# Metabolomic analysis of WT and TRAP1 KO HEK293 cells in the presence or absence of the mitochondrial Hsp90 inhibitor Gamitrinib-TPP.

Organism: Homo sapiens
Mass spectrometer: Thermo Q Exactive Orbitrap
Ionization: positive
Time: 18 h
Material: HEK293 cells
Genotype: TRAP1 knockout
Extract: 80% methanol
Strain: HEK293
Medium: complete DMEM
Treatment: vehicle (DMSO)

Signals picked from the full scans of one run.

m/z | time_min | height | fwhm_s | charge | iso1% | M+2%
284.053 | 13.61 | 2.8e4 | 15 | - | - | -
589.009 | 13.61 | 2.7e4 | 15 | - | - | -
167.049 | 13.61 | 2.4e4 | 32 | - | - | -
631.021 | 13.61 | 2.3e4 | 13 | - | - | -
390.348 | 13.61 | 2.1e4 | 382 | - | - | -
218.034 | 13.61 | 2.0e4 | 16 | - | - | -
171.138 | 13.61 | 1.8e4 | 418 | - | - | -
185.021 | 13.61 | 1.8e4 | 18 | - | - | -
272.150 | 13.61 | 1.5e4 | 79 | - | - | -
551.969 | 13.64 | 1.6e5 | 20 | 1 | 12 | -
649.945 | 13.64 | 8.3e4 | 23 | - | - | -
508.042 | 13.64 | 7.2e4 | 15 | - | - | -
567.970 | 13.64 | 6.0e4 | 23 | - | - | -
144.138 | 13.64 | 4.0e4 | 434 | - | - | -
665.912 | 13.64 | 2.8e4 | 18 | - | - | -
643.926 | 13.64 | 2.4e4 | 22 | - | - | -
912.005 | 13.64 | 2.3e4 | 17 | - | - | -
402.978 | 13.64 | 2.3e4 | 19 | - | - | -
573.951 | 13.64 | 1.7e4 | 15 | - | - | -
684.953 | 13.64 | 1.6e4 | 14 | - | - | -
231.143 | 13.64 | 1.5e4 | 116 | - | - | -
545.959 | 13.66 | 8.9e4 | 20 | 1 | 14 | -
199.181 | 13.66 | 4.8e4 | 75 | - | - | -
747.917 | 13.66 | 4.1e4 | 23 | - | - | -
359.085 | 13.66 | 3.7e4 | 14 | - | - | -
589.992 | 13.66 | 2.9e4 | 18 | - | - | -
763.887 | 13.66 | 1.8e4 | 23 | - | - | -
175.144 | 13.68 | 5.2e4 | 26 | - | - | -
589.952 | 13.68 | 4.2e4 | 24 | - | - | -
671.926 | 13.68 | 3.4e4 | 24 | - | - | -
769.901 | 13.68 | 2.0e4 | 24 | - | - | -
400.244 | 13.68 | 1.9e4 | 97 | - | - | -
713.925 | 13.68 | 1.9e4 | 22 | - | - | -
139.018 | 13.68 | 1.6e4 | 13 | - | - | -
669.918 | 13.70 | 3.8e4 | 27 | - | - | -
166.107 | 13.70 | 2.7e4 | 387 | - | - | -
137.059 | 13.72 | 2.2e4 | 28 | - | - | -
86.024 | 13.74 | 1.5e4 | 103 | - | - | -
195.977 | 13.76 | 2.0e4 | 18 | - | - | -
691.900 | 13.76 | 1.6e4 | 24 | - | - | -
426.991 | 13.79 | 1.1e5 | 18 | 1 | 12 | -
164.057 | 13.79 | 2.5e4 | 27 | - | - | -
744.082 | 13.81 | 1.0e5 | 16 | 1 | 25 | -
448.973 | 13.81 | 3.6e4 | 14 | - | - | -
304.906 | 13.81 | 1.6e4 | 18 | - | - | -
177.051 | 13.83 | 7.6e4 | 14 | - | - | -
134.045 | 13.85 | 4.7e4 | 17 | - | - | -
418.843 | 13.85 | 2.4e4 | 17 | - | - | -
221.014 | 13.85 | 2.3e4 | 10 | - | - | -
458.861 | 13.85 | 1.7e4 | 17 | - | - | -
278.910 | 13.85 | 1.6e4 | 26 | - | - | -
380.858 | 13.87 | 1.1e5 | 21 | - | - | -
199.033 | 13.87 | 7.4e4 | 13 | - | - | -
382.866 | 13.87 | 3.7e4 | 18 | - | - | -
564.798 | 13.87 | 2.8e4 | 16 | - | - | -
420.851 | 13.87 | 2.2e4 | 22 | - | - | -
382.883 | 13.87 | 2.0e4 | 21 | - | - | -
396.832 | 13.87 | 1.9e4 | 20 | - | - | -
504.831 | 13.87 | 1.7e4 | 20 | - | - | -
506.813 | 13.87 | 1.5e4 | 17 | - | - | -
125.060 | 13.87 | 1.5e4 | 105 | - | - | -
248.076 | 13.90 | 1.5e5 | 23 | 1 | 11 | -
278.881 | 13.90 | 4.3e4 | 20 | - | - | -
520.791 | 13.90 | 1.5e4 | 13 | - | - | -
353.920 | 13.90 | 1.4e4 | 8 | - | - | -
440.824 | 13.92 | 2.8e4 | 16 | - | - | -
500.818 | 13.92 | 2.4e4 | 21 | - | - | -
462.850 | 13.92 | 1.6e4 | 23 | - | - | -
263.087 | 13.94 | 2.6e4 | 14 | - | - | -
402.840 | 13.94 | 1.6e4 | 22 | - | - | -
586.780 | 13.94 | 1.5e4 | 13 | - | - | -
176.038 | 13.96 | 1.6e5 | 17 | - | - | -
295.996 | 13.98 | 9.0e4 | 18 | - | - | -
348.140 | 13.98 | 5.6e4 | 14 | - | - | -
158.027 | 13.98 | 1.9e4 | 12 | - | - | -
415.955 | 13.98 | 1.8e4 | 14 | - | - | -
246.110 | 14.03 | 2.1e4 | 30 | - | - | -
307.083 | 14.05 | 1.2e5 | 12 | 2 | 23 | -
340.081 | 14.05 | 7.5e4 | 13 | - | - | -
658.126 | 14.05 | 3.9e4 | 17 | - | - | -
536.165 | 14.05 | 2.8e4 | 322 | - | - | -
157.080 | 14.05 | 2.0e4 | 63 | - | - | -
340.028 | 14.05 | 1.8e4 | 17 | - | - | -
362.063 | 14.05 | 1.5e4 | 8 | - | - | -
651.115 | 14.07 | 5.0e4 | 16 | - | - | -
175.119 | 14.07 | 2.8e4 | 43 | - | - | -
735.093 | 14.07 | 1.9e4 | 12 | - | - | -
274.201 | 14.07 | 1.5e4 | 358 | - | - | -
262.051 | 14.09 | 6.3e4 | 16 | - | - | -
158.165 | 14.09 | 6.0e4 | 40 | - | - | -
426.007 | 14.09 | 5.4e4 | 17 | - | - | -
70.570 | 14.09 | 3.2e4 | 12 | - | - | -
755.100 | 14.09 | 2.8e4 | 16 | - | - | -
588.073 | 14.09 | 2.2e4 | 14 | - | - | -
733.118 | 14.09 | 2.0e4 | 12 | - | - | -
192.050 | 14.09 | 1.8e4 | 13 | - | - | -
292.009 | 14.09 | 1.7e4 | 16 | - | - | -
913.044 | 14.09 | 1.6e4 | 9 | - | - | -
484.117 | 14.09 | 1.5e4 | 6 | - | - | -
673.097 | 14.09 | 1.5e4 | 14 | - | - | -
